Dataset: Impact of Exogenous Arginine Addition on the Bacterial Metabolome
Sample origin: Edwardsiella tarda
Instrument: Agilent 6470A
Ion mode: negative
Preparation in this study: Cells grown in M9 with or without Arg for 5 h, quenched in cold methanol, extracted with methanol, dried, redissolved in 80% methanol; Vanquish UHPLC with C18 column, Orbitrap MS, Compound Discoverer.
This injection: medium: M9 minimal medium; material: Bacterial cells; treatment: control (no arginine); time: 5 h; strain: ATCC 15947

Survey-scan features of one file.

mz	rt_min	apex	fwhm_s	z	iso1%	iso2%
234.761	0.91	6.7e5	22	-	-	-
146.922	0.92	1.8e6	39	-	-	-
160.841	0.93	1.1e6	33	-	-	-
334.880	0.96	8.1e5	39	-	-	-
105.018	0.97	3.2e6	52	-	-	-
194.923	0.99	2.8e6	39	-	-	-
148.918	1.00	7.5e5	39	-	-	-
216.853	1.00	7.1e5	30	-	-	-
124.893	1.02	8.4e5	30	-	-	-
116.929	1.03	2.4e6	4	-	-	-
348.859	1.03	1.8e6	31	-	-	-
299.824	1.03	7.4e5	32	-	-	-
237.930	1.04	7.5e5	32	-	-	-
239.902	1.05	3.0e6	27	-	-	-
205.935	1.05	2.0e6	31	-	-	-
285.908	1.06	4.2e6	27	-	-	-
233.930	1.06	2.7e6	32	-	-	-
257.913	1.06	1.7e6	26	-	-	-
275.879	1.06	1.1e6	26	-	-	-
183.912	1.06	9.4e5	30	-	-	-
342.824	1.06	8.8e5	21	-	-	-
309.856	1.07	3.7e6	27	-	-	-
356.830	1.07	1.2e6	23	-	-	-
377.843	1.07	7.4e5	23	-	-	-
261.851	1.08	3.3e6	22	-	-	-
209.926	1.08	1.7e6	33	-	-	-
311.851	1.08	1.3e6	26	-	-	-
229.874	1.08	7.3e5	28	-	-	-
274.858	1.08	6.9e5	30	-	-	-
288.936	1.13	5.4e6	4	1	15	13
164.926	1.13	4.8e6	5	-	-	-
275.906	1.13	2.5e6	5	1	14	14
159.978	1.13	1.7e6	5	1	15	-
178.948	1.13	1.6e6	5	-	-	-
193.926	1.13	1.6e6	5	-	-	-
204.966	1.13	1.5e6	5	-	-	-
324.881	1.13	1.5e6	5	-	-	-
310.856	1.13	1.5e6	5	1	16	40
450.843	1.13	1.4e6	4	-	-	-
130.982	1.13	1.3e6	5	-	-	-
388.873	1.13	1.1e6	7	-	-	-
148.948	1.13	1.1e6	5	-	-	-
323.884	1.13	9.0e5	4	-	-	-
116.920	1.13	8.0e5	24	-	-	-
405.863	1.13	7.9e5	4	-	-	-
466.816	1.13	7.8e5	5	-	-	-
168.835	1.13	7.8e5	5	-	-	-
308.905	1.13	7.2e5	4	-	-	-
230.908	1.13	7.0e5	5	-	-	-
318.890	1.13	7.0e5	5	-	-	-
333.894	1.13	6.9e5	5	-	-	-
319.889	1.13	6.9e5	5	-	-	-
272.959	1.13	6.8e5	4	-	-	-
468.816	1.13	6.6e5	5	-	-	-
118.965	1.13	6.5e5	5	-	-	-
365.883	1.14	5.4e6	5	1	9	-
146.960	1.14	4.1e6	5	-	-	-
242.943	1.14	4.1e6	8	-	-	-
291.883	1.14	3.5e6	5	-	-	-
246.886	1.14	3.0e6	5	-	-	-
160.975	1.14	2.3e6	5	-	-	-
437.813	1.14	2.0e6	5	1	12	45
421.841	1.14	1.6e6	4	-	-	-
166.923	1.14	1.6e6	5	-	-	-
434.869	1.14	1.3e6	3	-	-	-
482.811	1.14	1.3e6	5	-	-	-
170.832	1.14	1.2e6	5	-	-	-
226.965	1.14	1.1e6	9	-	-	-
372.901	1.14	1.0e6	4	-	-	-
359.870	1.14	9.7e5	7	-	-	-
234.977	1.14	7.8e5	5	-	-	-
369.860	1.14	7.7e5	5	-	-	-
337.888	1.14	7.2e5	5	-	-	-
294.885	1.14	7.1e5	4	-	-	-
418.894	1.14	7.0e5	3	-	-	-
205.839	1.16	1.5e6	20	-	-	-
207.836	1.16	1.5e6	19	-	-	-
145.930	1.16	8.4e5	34	-	-	-
215.868	1.18	5.9e6	14	-	-	-
217.865	1.18	3.7e6	15	-	-	-
144.922	1.18	2.8e6	28	-	-	-
116.931	1.18	2.3e6	2	-	-	-
118.925	1.18	1.4e6	31	-	-	-
157.862	1.18	1.2e6	18	-	-	-
187.873	1.18	1.1e6	17	-	-	-
122.893	1.18	8.9e5	23	-	-	-
159.859	1.18	8.4e5	14	-	-	-
134.893	1.18	8.4e5	7	-	-	-
189.869	1.18	7.7e5	18	-	-	-
197.902	1.19	5.1e6	20	-	-	-
173.925	1.19	3.7e6	8	1	11	-
199.898	1.19	1.9e6	22	-	-	-
420.840	1.19	1.8e6	6	-	-	-
291.028	1.19	6.5e5	3	-	-	-
206.972	1.20	5.2e6	4	-	-	-
260.916	1.20	2.0e6	5	-	-	-
275.918	1.20	1.6e6	6	-	-	-
152.977	1.20	1.5e6	4	-	-	-
154.973	1.20	1.3e6	3	-	-	-
224.913	1.20	7.8e5	2	-	-	-
112.989	1.20	7.5e5	5	-	-	-
329.838	1.20	7.2e5	6	-	-	-
262.911	1.20	7.2e5	5	-	-	-
150.982	1.20	7.0e5	4	-	-	-
303.913	1.21	2.1e6	6	-	-	-
184.915	1.21	2.0e6	5	-	-	-
310.931	1.21	1.9e6	4	-	-	-
162.892	1.21	1.3e6	42	-	-	-
378.918	1.21	1.3e6	4	-	-	-
443.830	1.21	1.1e6	4	-	-	-
160.892	1.21	1.0e6	41	-	-	-
299.919	1.21	9.5e5	6	-	-	-
159.893	1.21	9.4e5	41	-	-	-
190.888	1.21	7.4e5	39	-	-	-
330.898	1.21	6.5e5	4	-	-	-
488.828	1.21	6.4e5	4	-	-	-
394.890	1.22	4.8e6	4	1	9	32
326.903	1.22	4.6e6	4	1	5	39
384.935	1.22	3.3e6	3	1	8	-
371.900	1.22	3.1e6	4	-	-	-
410.864	1.22	2.4e6	3	-	-	-
142.995	1.22	2.2e6	5	-	-	-
253.987	1.22	1.8e6	5	-	-	-
387.875	1.22	1.7e6	4	-	-	-
342.877	1.22	1.6e6	4	-	-	-
452.922	1.22	1.5e6	4	-	-	-
439.888	1.22	1.3e6	4	-	-	-
462.878	1.22	1.2e6	3	-	-	-
455.862	1.22	1.1e6	3	1	36	-
536.883	1.22	1.0e6	2	-	-	-
306.919	1.22	8.9e5	4	-	-	-
412.864	1.22	8.9e5	3	-	-	-
478.852	1.22	8.8e5	3	-	-	-
552.857	1.22	8.3e5	2	-	-	-
344.877	1.22	7.9e5	4	-	-	-
381.861	1.22	6.6e5	3	-	-	-
322.893	1.22	6.4e5	3	-	-	-
400.909	1.23	3.3e6	3	-	-	-
290.037	1.23	2.6e6	4	-	-	-
196.946	1.23	2.4e6	4	-	-	-
348.895	1.23	2.4e6	3	-	-	-
468.896	1.23	2.1e6	3	-	-	-
176.043	1.23	2.0e6	4	-	-	-
173.006	1.23	1.9e6	5	-	-	-
244.031	1.23	1.7e6	3	-	-	-
280.908	1.23	1.7e6	3	-	-	-
416.883	1.23	1.6e6	3	-	-	-
358.024	1.23	1.4e6	4	-	-	-
484.870	1.23	1.4e6	2	-	-	-
238.023	1.23	1.2e6	4	-	-	-
312.018	1.23	9.9e5	5	-	-	-
373.998	1.23	8.7e5	3	-	-	-
297.900	1.23	8.7e5	4	-	-	-
331.113	1.23	8.2e5	4	-	-	-
377.066	1.23	8.0e5	3	-	-	-
298.984	1.23	7.7e5	5	-	-	-
306.010	1.23	7.0e5	3	-	-	-
241.091	1.24	5.6e6	4	1	7	-
309.079	1.24	1.4e6	4	-	-	-
257.065	1.24	8.4e5	4	-	-	-
307.997	1.25	1.5e6	3	-	-	-
323.971	1.25	9.0e5	2	-	-	-
129.974	1.25	7.8e5	5	-	-	-
375.985	1.25	7.8e5	2	-	-	-
391.959	1.25	6.6e5	2	-	-	-
203.959	1.26	3.2e6	3	-	-	-
240.010	1.26	2.2e6	3	-	-	-
281.087	1.26	2.0e6	3	-	-	-
187.996	1.26	1.8e6	2	-	-	-
300.129	1.26	1.1e6	2	-	-	-
199.033	1.26	1.1e6	2	-	-	-
219.954	1.26	1.1e6	2	-	-	-
233.993	1.26	1.1e6	3	-	-	-
159.969	1.26	7.1e5	2	-	-	-
243.952	1.26	6.7e5	4	-	-	-
350.023	1.26	6.5e5	2	-	-	-
231.059	1.27	4.8e6	2	-	-	-
261.989	1.27	4.3e6	2	-	-	-
282.036	1.27	3.9e6	4	1	7	-
341.073	1.27	1.9e6	3	-	-	-
212.020	1.27	1.4e6	7	-	-	-
200.017	1.27	1.4e6	3	-	-	-
221.999	1.27	1.1e6	3	-	-	-
259.054	1.27	1.1e6	3	-	-	-
372.002	1.27	7.9e5	2	-	-	-
297.967	1.27	7.1e5	3	-	-	-
131.045	1.28	5.7e6	5	1	5	-
193.931	1.28	4.4e6	3	-	-	-
136.862	1.28	4.3e6	2	-	-	-
229.907	1.28	4.0e6	4	-	-	-
238.928	1.28	4.0e6	4	-	-	-
102.956	1.28	3.1e6	11	-	-	-
163.990	1.28	2.8e6	4	-	-	-
163.896	1.28	2.4e6	2	-	-	-
231.904	1.28	1.8e6	2	-	-	-
312.965	1.28	1.5e6	6	-	-	-
104.953	1.28	1.2e6	14	-	-	-
195.927	1.28	1.2e6	3	-	-	-
240.925	1.28	1.1e6	4	-	-	-
177.967	1.28	9.8e5	4	-	-	-
161.056	1.28	8.8e5	5	-	-	-
289.985	1.28	8.6e5	4	-	-	-
231.954	1.28	8.4e5	7	-	-	-
189.004	1.28	7.9e5	3	-	-	-
118.929	1.28	7.1e5	10	-	-	-
288.911	1.28	7.0e5	4	-	-	-
209.080	1.28	6.5e5	4	-	-	-
230.896	1.29	5.7e6	4	-	-	-
140.011	1.29	4.0e6	5	-	-	-
369.067	1.29	2.2e6	3	-	-	-
221.925	1.29	2.2e6	5	-	-	-
158.846	1.29	2.0e6	8	-	-	-
265.850	1.29	1.8e6	28	-	-	-
219.845	1.29	1.8e6	23	-	-	-
211.970	1.29	1.7e6	4	-	-	-
303.944	1.29	1.6e6	5	-	-	-
126.880	1.29	1.6e6	12	-	-	-
451.086	1.29	1.5e6	4	-	-	-
221.842	1.29	1.2e6	24	-	-	-
108.900	1.29	1.1e6	2	-	-	-
287.980	1.29	1.1e6	4	-	-	-
267.848	1.29	1.1e6	29	-	-	-
232.893	1.29	9.3e5	4	-	-	-
287.049	1.29	8.1e5	4	-	-	-
115.002	1.29	7.4e5	5	-	-	-
353.966	1.29	7.4e5	4	-	-	-
391.050	1.29	6.6e5	3	-	-	-
145.061	1.30	5.8e6	5	1	6	-
189.988	1.30	4.6e6	4	-	-	-
313.973	1.30	3.0e6	5	1	11	-
302.936	1.30	2.7e6	5	-	-	-
124.006	1.30	2.4e6	5	-	-	-
338.913	1.30	2.3e6	4	-	-	-
187.873	1.30	2.2e6	11	-	-	-
256.895	1.30	1.7e6	4	-	-	-
340.910	1.30	1.4e6	4	-	-	-
191.985	1.30	1.4e6	4	-	-	-
171.005	1.30	1.2e6	5	-	-	-
154.927	1.30	1.2e6	4	-	-	-
219.862	1.30	1.2e6	28	-	-	-
258.892	1.30	1.2e6	4	-	-	-
208.934	1.30	1.2e6	5	-	-	-
224.067	1.30	1.1e6	5	-	-	-
339.921	1.30	1.1e6	4	-	-	-
429.104	1.30	9.4e5	3	-	-	-
110.898	1.30	8.9e5	4	-	-	-
329.965	1.30	8.6e5	3	-	-	-
304.933	1.30	8.4e5	5	-	-	-
292.871	1.30	7.2e5	3	-	-	-
152.995	1.30	7.1e5	10	-	-	-
334.007	1.30	7.0e5	4	-	-	-
376.887	1.30	7.0e5	4	-	-	-
374.889	1.30	6.6e5	4	-	-	-
233.904	1.30	6.6e5	4	-	-	-
198.807	1.31	5.5e6	6	1	18	48
283.104	1.31	4.8e6	4	1	13	-
196.811	1.31	4.1e6	6	-	-	-
170.870	1.31	3.3e6	12	-	-	-
172.867	1.31	2.2e6	12	-	-	-
305.086	1.31	1.2e6	4	-	-	-
154.897	1.31	1.1e6	5	-	-	-
156.894	1.31	1.1e6	48	-	-	-
221.902	1.31	1.1e6	12	-	-	-
243.790	1.31	8.7e5	6	-	-	-
223.926	1.31	8.1e5	4	-	-	-
277.769	1.31	7.8e5	4	-	-	-
279.766	1.31	7.8e5	5	-	-	-
221.834	1.31	7.0e5	4	-	-	-
202.801	1.31	6.4e5	5	-	-	-
177.844	1.32	2.3e6	10	-	-	-
203.798	1.32	2.0e6	5	-	-	-
245.042	1.32	2.0e6	5	-	-	-
189.869	1.32	1.6e6	11	-	-	-
244.912	1.32	1.6e6	4	-	-	-
174.886	1.32	1.5e6	11	-	-	-
161.841	1.32	1.2e6	6	-	-	-
241.793	1.32	1.2e6	6	-	-	-
376.101	1.32	1.1e6	5	-	-	-
228.063	1.32	6.5e5	4	-	-	-
215.032	1.33	3.8e6	4	-	-	-
204.003	1.33	2.0e6	4	-	-	-
242.915	1.33	1.9e6	4	-	-	-
217.029	1.33	1.4e6	4	-	-	-
102.055	1.33	1.2e6	5	-	-	-
270.910	1.33	1.1e6	4	-	-	-
252.944	1.33	1.1e6	5	-	-	-
128.877	1.33	1.0e6	12	-	-	-
176.008	1.33	1.0e6	5	-	-	-
217.047	1.33	1.0e6	4	-	-	-
272.907	1.33	7.1e5	4	-	-	-
186.037	1.33	6.9e5	6	-	-	-
168.026	1.33	6.8e5	5	-	-	-
225.986	1.33	6.6e5	4	-	-	-
336.927	1.33	6.5e5	4	-	-	-
232.046	1.34	4.8e6	4	-	-	-
195.050	1.34	4.4e6	5	-	-	-
197.799	1.34	2.0e6	4	-	-	-
234.043	1.34	1.6e6	4	-	-	-
195.800	1.34	1.3e6	5	-	-	-
299.960	1.34	1.3e6	4	-	-	-
161.849	1.34	1.3e6	10	-	-	-
225.061	1.34	1.2e6	5	-	-	-
195.863	1.34	1.2e6	4	-	-	-
235.940	1.34	1.2e6	5	-	-	-
110.984	1.34	1.2e6	9	-	-	-
199.753	1.34	8.3e5	6	-	-	-
274.013	1.34	8.3e5	5	-	-	-
301.958	1.34	7.7e5	4	-	-	-
389.144	1.34	7.5e5	3	-	-	-
334.929	1.34	6.7e5	4	-	-	-
203.843	1.35	2.4e6	10	-	-	-
242.075	1.35	1.8e6	5	-	-	-
135.028	1.35	1.3e6	8	-	-	-
195.757	1.35	1.1e6	5	-	-	-
181.071	1.35	1.1e6	5	-	-	-
159.877	1.35	1.0e6	11	-	-	-
163.846	1.35	9.8e5	11	-	-	-
262.973	1.35	9.5e5	7	-	-	-
119.946	1.35	9.4e5	7	-	-	-
303.921	1.35	7.1e5	6	-	-	-
197.902	1.36	4.8e6	38	-	-	-
377.085	1.36	2.5e6	5	-	-	-
199.898	1.36	1.7e6	38	-	-	-
211.830	1.36	1.3e6	10	-	-	-
164.037	1.36	8.3e5	4	-	-	-
208.836	1.36	7.4e5	8	-	-	-
168.005	1.36	6.7e5	5	-	-	-
233.077	1.37	2.8e6	5	1	10	-
387.114	1.37	2.5e6	7	1	16	-
224.826	1.37	8.9e5	12	-	-	-
379.082	1.37	8.7e5	5	-	-	-
206.839	1.37	7.0e5	9	-	-	-
179.840	1.38	2.9e6	11	-	-	-
187.860	1.39	2.3e6	10	-	-	-
127.869	1.39	1.7e6	15	-	-	-
189.857	1.39	1.5e6	9	-	-	-
196.842	1.39	1.1e6	7	-	-	-
242.980	1.39	1.1e6	4	-	-	-
274.140	1.39	9.8e5	4	-	-	-
222.829	1.39	8.9e5	12	-	-	-
198.839	1.39	7.2e5	7	-	-	-
159.859	1.40	6.0e6	14	-	-	-
126.904	1.40	5.1e6	7	-	-	-
122.893	1.40	4.8e6	13	-	-	-
125.872	1.40	2.4e6	16	-	-	-
181.837	1.40	2.2e6	11	-	-	-
283.938	1.40	1.5e6	4	-	-	-
136.908	1.40	1.5e6	13	-	-	-
124.890	1.40	1.5e6	14	-	-	-
124.893	1.40	1.4e6	21	-	-	-
284.947	1.40	1.1e6	5	-	-	-
273.910	1.40	1.0e6	4	-	-	-
253.009	1.40	1.0e6	5	-	-	-
142.875	1.40	8.1e5	5	-	-	-
183.833	1.40	7.2e5	11	-	-	-
225.933	1.41	5.2e6	4	-	-	-
180.899	1.41	5.1e6	22	-	-	-
219.898	1.41	4.3e6	4	-	-	-
255.875	1.41	3.5e6	4	-	-	-
224.803	1.41	2.9e6	5	-	-	-
136.862	1.41	2.8e6	22	-	-	-
179.927	1.41	2.8e6	4	-	-	-
213.909	1.41	2.5e6	4	-	-	-
189.956	1.41	2.4e6	4	-	-	-
226.800	1.41	2.1e6	5	-	-	-
203.066	1.41	1.9e6	5	-	-	-
213.016	1.41	1.9e6	5	-	-	-
141.911	1.41	1.8e6	13	-	-	-
164.926	1.41	1.7e6	31	-	-	-
227.930	1.41	1.6e6	4	-	-	-
267.072	1.41	1.2e6	5	-	-	-
161.856	1.41	9.4e5	14	-	-	-
146.965	1.41	8.9e5	8	-	-	-
181.924	1.41	7.6e5	4	-	-	-
293.921	1.41	7.6e5	4	-	-	-
249.886	1.41	6.8e5	4	-	-	-
182.896	1.42	1.4e6	24	-	-	-
380.884	1.42	9.3e5	5	-	-	-
303.950	1.42	9.1e5	5	-	-	-
231.109	1.42	7.7e5	4	-	-	-
251.114	1.43	1.1e6	4	-	-	-
118.925	1.44	1.7e6	11	-	-	-
341.108	1.44	1.2e6	4	-	-	-
164.904	1.46	2.1e6	4	-	-	-
132.966	1.46	1.6e6	5	-	-	-
211.899	1.46	9.8e5	4	-	-	-
299.098	1.46	9.4e5	4	-	-	-
261.072	1.46	8.2e5	4	-	-	-
201.870	1.48	4.6e6	4	-	-	-
142.995	1.48	3.5e6	5	-	-	-
203.935	1.48	3.1e6	4	-	-	-
174.932	1.48	2.8e6	5	-	-	-
209.901	1.48	2.6e6	4	-	-	-
265.094	1.48	1.5e6	4	-	-	-
246.120	1.48	1.4e6	4	-	-	-
204.966	1.48	1.2e6	5	-	-	-
173.006	1.48	1.2e6	4	-	-	-
157.930	1.48	1.1e6	4	-	-	-
215.936	1.48	1.0e6	4	-	-	-
173.092	1.48	9.7e5	4	-	-	-
